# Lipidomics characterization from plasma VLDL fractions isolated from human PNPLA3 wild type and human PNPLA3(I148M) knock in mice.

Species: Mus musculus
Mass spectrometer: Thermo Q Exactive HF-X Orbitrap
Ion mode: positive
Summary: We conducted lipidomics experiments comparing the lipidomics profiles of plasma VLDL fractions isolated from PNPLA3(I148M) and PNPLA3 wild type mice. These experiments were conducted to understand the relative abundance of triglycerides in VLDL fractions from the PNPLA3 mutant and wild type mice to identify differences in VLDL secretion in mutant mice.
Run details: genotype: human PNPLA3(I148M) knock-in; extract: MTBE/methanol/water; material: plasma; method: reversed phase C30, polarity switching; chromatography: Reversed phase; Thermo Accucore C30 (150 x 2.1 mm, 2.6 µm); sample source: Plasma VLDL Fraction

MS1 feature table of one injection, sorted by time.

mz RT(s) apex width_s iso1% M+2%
256.191 736 1.2e5 20 - -
353.154 737 5.6e5 12 - -
814.715 737 3.7e5 33 - -
381.149 737 3.3e5 12 - -
215.079 737 3.3e5 22 - -
546.489 737 2.9e5 11 - -
268.102 737 2.8e5 11 - -
344.176 737 2.7e5 39 - -
279.181 737 2.3e5 50 - -
423.345 737 2.3e5 30 - -
266.173 737 2.2e5 25 - -
241.070 737 1.9e5 20 - -
855.572 737 1.9e5 5 - -
214.050 737 1.9e5 11 - -
254.161 737 1.8e5 52 - -
437.194 737 1.4e5 15 - -
475.462 737 1.4e5 8 - -
353.193 737 1.2e5 4 - -
720.637 738 3.8e5 7 46 -
279.106 738 3.6e5 12 - -
214.130 738 3.2e5 31 - -
325.161 738 2.8e5 16 - -
710.695 738 2.6e5 18 - -
430.364 738 2.5e5 4 - -
388.801 738 2.4e5 8 - -
757.622 738 2.3e5 4 121 -
551.241 738 2.3e5 14 - -
567.492 738 2.1e5 35 - -
226.130 738 2.0e5 65 - -
546.285 738 2.0e5 9 - -
665.603 738 1.9e5 12 62 -
717.614 738 1.9e5 30 - -
207.085 738 1.9e5 16 - -
309.203 738 1.8e5 67 - -
542.427 738 1.6e5 11 - -
647.646 738 1.5e5 8 - -
269.065 739 5.7e5 13 - -
265.091 739 4.4e5 10 - -
223.070 739 2.7e5 18 - -
243.157 739 2.5e5 47 - -
268.140 739 2.4e5 32 - -
267.157 739 2.4e5 17 - -
244.166 739 2.3e5 73 - -
443.183 739 2.2e5 31 - -
601.472 739 2.0e5 7 - -
219.145 739 2.0e5 301 - -
258.156 739 2.0e5 24 - -
266.147 739 2.0e5 26 - -
212.159 739 2.0e5 59 - -
323.145 739 1.8e5 25 - -
875.757 739 1.8e5 13 - -
210.160 739 1.5e5 22 - -
270.156 739 1.4e5 8 - -
725.688 740 2.9e5 14 - -
224.933 740 2.9e5 7 - -
761.687 740 2.6e5 11 - -
317.157 740 2.1e5 34 - -
244.141 740 2.1e5 27 - -
297.167 740 2.1e5 66 - -
311.144 740 2.0e5 16 - -
313.198 740 1.9e5 220 - -
201.160 740 1.8e5 48 - -
367.171 740 1.8e5 12 - -
595.524 740 1.8e5 5 - -
1021.852 740 1.7e5 9 - -
265.127 740 1.6e5 7 - -
756.682 740 1.6e5 8 - -
343.045 740 1.5e5 50 - -
390.297 740 1.3e5 3 - -
240.153 740 1.2e5 231 - -
556.530 740 3.2e5 14 - -
275.123 740 3.2e5 15 - -
386.378 740 3.0e5 7 - -
736.635 740 2.4e5 8 - -
780.511 740 2.1e5 5 - -
327.178 740 2.0e5 19 - -
240.145 740 2.0e5 131 - -
299.258 740 2.0e5 9 - -
293.172 740 1.7e5 111 - -
393.334 740 1.6e5 24 - -
313.162 740 1.3e5 6 - -
741.554 741 4.0e5 7 - -
346.333 741 4.0e5 6 - -
786.526 741 3.5e5 5 - -
255.182 741 2.6e5 259 - -
445.368 741 1.8e5 11 - -
339.214 741 1.6e5 16 - -
785.687 741 1.5e5 5 - -
751.633 742 2.1e5 17 - -
858.591 742 1.8e5 12 - -
739.596 743 5.1e5 11 55 -
760.671 743 3.5e5 29 - -
517.257 743 2.8e5 22 - -
430.364 743 1.7e5 36 - -
726.691 743 1.6e5 4 - -
790.589 743 1.5e5 27 - -
257.161 744 1.6e5 44 - -
283.224 745 2.3e5 402 - -
610.185 746 5.6e5 9 50 35
729.592 747 2.9e5 11 - -
231.135 747 1.3e5 19 - -
257.172 748 1.5e5 12 - -
378.321 748 1.4e5 5 - -
224.150 749 1.8e5 27 - -
335.219 749 1.2e5 9 - -
265.177 750 1.2e5 12 - -
344.047 751 1.6e5 23 - -
430.380 751 1.6e5 6 - -
331.032 751 1.3e5 23 - -
291.254 751 1.2e5 6 - -
309.167 751 1.2e5 11 - -
305.029 751 1.2e5 18 - -
475.463 751 1.2e5 14 - -
323.219 752 1.5e5 21 - -
452.359 752 1.3e5 21 - -
390.298 752 1.2e5 6 - -
306.031 752 1.2e5 11 - -
245.172 753 1.7e5 18 - -
557.446 753 1.5e5 23 - -
240.190 753 1.3e5 12 - -
790.539 754 3.0e5 6 44 -
783.658 754 2.2e5 8 - -
363.311 754 2.1e5 271 - -
410.762 754 2.0e5 11 - -
323.183 754 1.5e5 44 - -
266.139 754 1.4e5 6 - -
216.146 754 1.4e5 11 - -
700.573 754 1.3e5 4 - -
255.145 754 1.3e5 24 - -
207.085 754 1.2e5 14 - -
267.182 755 3.0e5 297 - -
263.125 755 2.4e5 408 - -
241.130 755 1.9e5 143 - -
350.298 755 1.6e5 24 - -
783.506 755 1.5e5 5 - -
425.367 755 1.8e5 46 - -
265.202 755 1.5e5 25 - -
414.270 755 1.4e5 23 - -
665.602 755 1.4e5 11 - -
313.162 755 1.4e5 16 - -
392.288 755 1.3e5 24 - -
311.256 755 1.3e5 22 - -
328.285 755 1.1e5 7 - -
270.156 756 1.4e5 16 - -
233.154 756 1.4e5 13 - -
345.047 756 1.3e5 9 - -
330.031 757 1.9e5 28 - -
297.122 757 1.8e5 44 - -
293.209 757 1.4e5 13 - -
549.482 757 1.2e5 8 - -
830.568 758 2.1e5 12 60 -
293.270 758 1.2e5 14 - -
325.198 759 1.8e5 202 - -
858.588 760 1.6e5 5 - -
266.197 760 1.4e5 39 - -
453.398 760 1.4e5 47 - -
730.684 762 1.6e5 18 - -
210.099 762 1.3e5 11 - -
240.181 763 1.4e5 23 - -
651.567 764 3.0e5 18 - -
213.110 764 2.5e5 407 - -
513.420 764 1.7e5 44 - -
311.183 764 1.6e5 43 - -
256.087 764 1.6e5 19 - -
226.012 764 1.5e5 11 - -
211.093 764 1.4e5 57 - -
295.224 764 1.3e5 13 - -
214.050 764 1.2e5 10 - -
820.587 765 3.0e5 9 - -
266.147 765 1.5e5 24 - -
204.124 765 1.3e5 10 - -
213.171 765 1.2e5 23 - -
251.223 765 1.2e5 11 - -
420.332 765 1.7e5 66 - -
291.254 765 1.5e5 8 - -
243.019 765 1.3e5 10 - -
335.219 765 1.3e5 12 - -
343.224 765 1.2e5 25 - -
758.635 766 5.6e5 10 - -
730.663 766 3.5e5 12 - -
740.578 766 1.8e5 18 - -
240.153 766 1.5e5 38 - -
214.180 766 1.5e5 18 - -
595.523 766 1.3e5 8 - -
769.692 766 1.3e5 7 - -
769.561 767 2.3e5 7 91 -
341.193 767 2.1e5 134 - -
758.184 767 2.0e5 7 - -
796.526 767 1.9e5 7 - -
329.029 767 1.8e5 29 - -
309.131 767 1.6e5 7 - -
705.590 768 5.5e5 11 55 -
751.634 768 2.3e5 15 - -
761.678 768 2.1e5 8 - -
563.534 768 2.0e5 51 - -
366.139 768 1.7e5 29 - -
257.172 768 1.5e5 31 - -
842.524 768 1.3e5 7 - -
293.197 768 1.2e5 12 - -
398.762 769 2.7e5 9 - -
